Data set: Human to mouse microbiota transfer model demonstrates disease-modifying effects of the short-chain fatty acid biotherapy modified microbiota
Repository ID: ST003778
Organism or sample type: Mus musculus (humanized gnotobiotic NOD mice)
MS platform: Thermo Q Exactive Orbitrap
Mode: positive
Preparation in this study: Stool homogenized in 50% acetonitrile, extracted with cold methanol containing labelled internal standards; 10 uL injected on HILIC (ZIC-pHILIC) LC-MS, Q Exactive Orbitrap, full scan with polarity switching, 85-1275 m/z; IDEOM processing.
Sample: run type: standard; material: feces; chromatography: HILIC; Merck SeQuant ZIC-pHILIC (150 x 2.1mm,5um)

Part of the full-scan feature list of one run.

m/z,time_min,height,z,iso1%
215.1756,11.29,1.1e5,-,-
224.0783,11.30,4.6e5,-,-
206.1394,11.30,4.5e5,-,-
183.1020,11.30,1.3e5,-,-
362.0230,11.30,1.2e5,-,-
546.7958,11.30,1.2e5,-,-
184.1451,11.30,1.2e5,-,-
778.8303,11.32,1.5e5,-,-
208.9391,11.32,1.4e5,-,-
356.8562,11.32,1.1e5,-,-
211.0950,11.33,4.2e5,-,-
212.1293,11.35,3.7e5,-,-
166.1079,11.35,3.5e5,-,-
340.3286,11.35,1.7e5,-,-
340.2261,11.36,2.4e5,-,-
88.0755,11.38,2.4e5,-,-
360.1814,11.38,1.1e5,-,-
212.0160,11.40,1.5e5,-,-
508.8472,11.40,1.3e5,-,-
452.3569,11.41,1.1e5,-,-
176.0670,11.43,1.4e5,-,-
174.1129,11.44,2.2e5,-,-
178.1077,11.44,1.3e5,-,-
319.8954,11.46,3.4e5,-,-
88.0757,11.48,2.6e5,-,-
154.0866,11.48,1.6e5,-,-
203.9563,11.48,1.5e5,-,-
173.0811,11.48,1.1e5,-,-
297.9135,11.49,1.5e5,-,-
347.0951,11.49,1.3e5,-,-
147.9597,11.51,1.3e5,-,-
213.9315,11.51,1.2e5,-,-
313.0692,11.51,1.2e5,-,-
243.0534,11.52,7.2e5,-,-
228.0828,11.52,2.7e5,-,-
425.8603,11.52,1.4e5,-,-
235.6896,11.52,1.1e5,-,-
240.1318,11.52,1.1e5,-,-
107.9669,11.54,2.9e5,-,-
187.1081,11.54,1.9e5,-,-
340.2039,11.54,1.6e5,-,-
179.1072,11.54,1.4e5,-,-
359.8880,11.54,1.3e5,-,-
158.1654,11.54,1.3e5,-,-
440.0047,11.54,1.2e5,-,-
373.2586,11.54,1.1e5,-,-
144.0810,11.56,6.1e5,-,-
146.0603,11.56,5.1e5,-,-
253.9237,11.56,2.9e5,-,-
289.0538,11.56,2.9e5,-,-
132.0810,11.56,2.8e5,-,-
212.0333,11.56,2.1e5,-,-
180.0445,11.56,1.4e5,-,-
235.1179,11.56,1.3e5,-,-
679.4517,11.56,1.3e5,-,-
262.1440,11.56,1.2e5,-,-
249.0613,11.57,7.4e5,-,-
212.0622,11.57,5.0e5,-,-
289.0710,11.57,4.8e5,1,20
245.0637,11.57,3.5e5,-,-
416.1856,11.57,2.7e5,-,-
117.0574,11.57,2.4e5,-,-
130.0654,11.57,1.9e5,-,-
381.8963,11.57,1.5e5,-,-
143.0731,11.57,1.5e5,-,-
460.9898,11.57,1.4e5,-,-
245.1502,11.57,1.2e5,-,-
127.0866,11.57,1.1e5,-,-
212.1122,11.59,6.1e5,-,-
170.0604,11.59,2.7e5,-,-
348.7735,11.59,1.9e5,-,-
307.2129,11.59,1.5e5,-,-
143.1181,11.59,1.3e5,-,-
527.8802,11.59,1.2e5,-,-
170.1290,11.59,1.1e5,-,-
398.1662,11.59,1.1e5,-,-
159.0920,11.60,4.2e5,-,-
271.0433,11.60,1.9e5,-,-
212.0127,11.60,1.8e5,-,-
439.0080,11.60,1.6e5,-,-
426.1876,11.60,1.4e5,-,-
224.1020,11.60,1.4e5,-,-
171.0282,11.60,1.1e5,-,-
317.1718,11.60,1.1e5,-,-
118.0652,11.62,6.2e5,-,-
285.1062,11.62,2.2e5,-,-
100.1122,11.62,1.8e5,-,-
139.0392,11.62,1.5e5,-,-
413.7914,11.62,1.5e5,-,-
251.0545,11.62,1.2e5,-,-
115.0543,11.62,1.1e5,-,-
255.1340,11.63,4.4e5,-,-
465.1694,11.63,3.1e5,-,-
355.0255,11.63,2.4e5,-,-
702.4959,11.63,1.3e5,-,-
138.0499,11.63,1.2e5,-,-
417.0262,11.63,1.2e5,-,-
133.0722,11.65,8.2e5,-,-
306.0973,11.65,5.1e5,1,24
158.0451,11.65,4.5e5,-,-
